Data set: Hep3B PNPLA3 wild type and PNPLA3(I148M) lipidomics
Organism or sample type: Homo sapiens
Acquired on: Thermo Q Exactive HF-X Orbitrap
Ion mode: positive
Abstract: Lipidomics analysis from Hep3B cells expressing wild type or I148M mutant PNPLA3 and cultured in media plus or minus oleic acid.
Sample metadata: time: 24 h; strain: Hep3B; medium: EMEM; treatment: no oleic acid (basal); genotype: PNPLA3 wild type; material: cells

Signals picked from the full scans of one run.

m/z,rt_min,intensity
621.4884,19.41,5.1e5
781.6671,19.41,4.9e5
902.6277,19.41,4.8e5
285.2421,19.41,4.7e5
759.6417,19.42,1.7e6
804.7798,19.42,1.5e6
481.4247,19.42,1.1e6
623.5024,19.42,9.5e5
352.2454,19.42,9.2e5
761.5868,19.42,9.0e5
775.6219,19.42,8.4e5
828.6549,19.42,8.2e5
863.7511,19.42,6.6e5
886.9805,19.42,6.4e5
1442.0063,19.42,6.4e5
852.7107,19.42,5.3e5
551.5034,19.44,1.9e6
778.7645,19.44,1.7e6
813.6373,19.44,1.5e6
217.1045,19.44,8.6e5
937.7995,19.44,7.8e5
774.7010,19.44,6.1e5
797.6612,19.45,4.1e6
848.7309,19.45,1.2e6
969.8359,19.47,1.1e6
571.4607,19.47,5.7e5
854.6711,19.47,5.6e5
739.7020,19.47,4.9e5
745.6561,19.48,6.4e6
908.7694,19.48,4.7e6
951.7403,19.48,1.4e6
863.7087,19.48,1.4e6
1485.0509,19.48,1.0e6
913.7254,19.48,7.2e5
760.6890,19.48,7.2e5
967.7133,19.48,6.9e5
399.2503,19.48,5.3e5
902.8164,19.48,5.1e5
859.7564,19.50,5.9e6
1565.4123,19.50,2.2e6
996.8008,19.50,2.1e6
941.6994,19.50,1.9e6
1397.0130,19.50,1.3e6
887.7091,19.50,1.1e6
925.7250,19.51,4.6e6
369.3512,19.51,2.5e6
976.7956,19.51,1.0e6
1548.3864,19.51,9.4e5
931.9156,19.51,9.1e5
234.0971,19.51,8.2e5
888.7645,19.51,6.6e5
962.8124,19.51,5.4e5
682.6151,19.51,5.3e5
886.7672,19.51,5.2e5
856.7385,19.53,5.0e6
837.6938,19.53,2.6e6
968.9169,19.53,2.3e6
853.6670,19.53,9.4e5
1368.9889,19.53,8.6e5
861.6935,19.53,7.3e5
516.5137,19.53,6.2e5
1426.9804,19.53,6.2e5
1395.0057,19.54,3.3e6
951.8837,19.54,1.8e6
970.7851,19.54,1.7e6
1398.0166,19.54,5.0e5
1421.0200,19.56,6.1e6
383.3305,19.56,5.2e5
968.7179,19.56,5.0e5
974.8050,19.57,1.6e6
1403.9938,19.57,1.1e6
856.7943,19.57,5.3e5
1250.1350,19.58,1.1e6
1267.1585,19.58,1.0e6
1451.9882,19.58,7.8e5
204.0977,19.58,7.3e5
1377.9782,19.58,6.2e5
205.0746,19.58,4.8e5
901.7241,19.60,6.4e6
891.6829,19.60,4.2e6
926.7800,19.60,3.4e6
865.6673,19.60,3.4e6
917.6984,19.60,2.8e6
1430.0088,19.60,1.9e6
952.7964,19.60,1.6e6
1456.0229,19.60,1.4e6
599.5027,19.60,9.5e5
760.6728,19.60,7.7e5
1479.0104,19.60,5.9e5
1425.9743,19.60,5.4e5
944.7140,19.60,4.8e5
886.7793,19.61,1.4e6
928.7428,19.61,9.5e5
913.8035,19.61,8.1e5
246.2425,19.61,6.6e5
1725.4825,19.61,5.8e5
1699.4709,19.63,1.2e6
438.3787,19.63,1.0e6
597.4869,19.63,8.6e5
975.8090,19.63,7.4e5
841.6678,19.64,6.7e6
1673.4622,19.64,2.0e6
1648.4490,19.64,2.0e6
868.6856,19.64,1.8e6
853.7191,19.64,1.6e6
972.8005,19.66,6.0e6
1628.3956,19.66,3.8e6
934.7844,19.66,3.6e6
813.9091,19.66,2.8e6
827.6533,19.66,2.7e6
1652.4708,19.66,1.9e6
814.8992,19.66,1.6e6
802.3276,19.66,1.4e6
600.4677,19.66,1.3e6
394.3523,19.66,7.0e5
788.2105,19.67,2.5e6
603.5341,19.67,2.4e6
1618.3569,19.67,1.3e6
803.7113,19.67,1.1e6
1602.3762,19.69,6.0e6
520.5083,19.69,3.8e6
837.7716,19.69,2.3e6
985.8793,19.69,2.3e6
821.6684,19.69,2.0e6
1592.3422,19.69,1.5e6
205.1807,19.69,1.4e6
874.7266,19.69,1.2e6
408.3677,19.69,1.0e6
205.4319,19.69,8.8e5
205.4367,19.69,8.2e5
906.8476,19.70,2.1e6
804.7791,19.70,1.7e6
704.6298,19.70,1.3e6
205.1860,19.70,1.3e6
644.4939,19.70,1.1e6
777.6966,19.70,1.1e6
1550.3487,19.72,4.9e6
820.6465,19.72,4.4e6
1593.3448,19.72,2.5e6
683.6565,19.72,1.6e6
1631.4090,19.72,1.2e6
824.7363,19.73,6.0e6
789.6366,19.73,3.7e6
214.4007,19.73,2.6e6
968.8832,19.73,1.6e6
699.6029,19.75,2.9e6
584.4729,19.75,1.2e6
637.6241,19.75,8.1e5
601.5187,19.76,4.0e6
1445.0196,19.76,1.6e6
556.4415,19.76,1.2e6
759.6728,19.77,1.7e6
807.7259,19.77,1.7e6
840.5879,19.77,6.5e5
902.7794,19.79,5.3e6
1675.4711,19.79,5.0e6
573.4871,19.79,4.7e6
868.6868,19.79,3.2e6
888.8014,19.79,2.4e6
1680.4268,19.79,1.9e6
1654.4119,19.79,1.8e6
438.3786,19.79,1.4e6
854.0072,19.79,1.3e6
839.5958,19.79,1.2e6
958.8783,19.79,9.8e5
623.5032,19.79,8.8e5
452.3937,19.79,8.2e5
708.6088,19.79,8.1e5
830.7301,19.79,6.9e5
844.6740,19.79,6.3e5
901.7250,19.80,5.9e6
1699.4750,19.80,3.6e6
824.7521,19.80,2.9e6
1267.1622,19.80,2.4e6
917.6998,19.80,2.1e6
952.7965,19.80,2.0e6
597.4872,19.80,1.7e6
700.6062,19.80,1.5e6
725.6871,19.80,1.5e6
1751.5021,19.80,8.5e5
723.5107,19.80,6.0e5
743.6774,19.80,5.8e5
891.6833,19.82,3.4e6
1674.4634,19.82,2.9e6
1024.8306,19.82,2.4e6
1250.1344,19.82,2.3e6
1725.4882,19.82,1.9e6
1446.0241,19.82,1.1e6
1705.4322,19.82,1.1e6
853.7170,19.83,3.3e6
926.7787,19.83,2.9e6
658.5957,19.83,1.6e6
707.6060,19.83,1.5e6
1462.0528,19.83,7.2e5
527.4344,19.83,6.6e5
867.6834,19.85,4.8e6
1005.8554,19.85,9.5e5
1586.4291,19.85,7.3e5
688.5201,19.85,7.0e5
659.5129,19.85,5.7e5
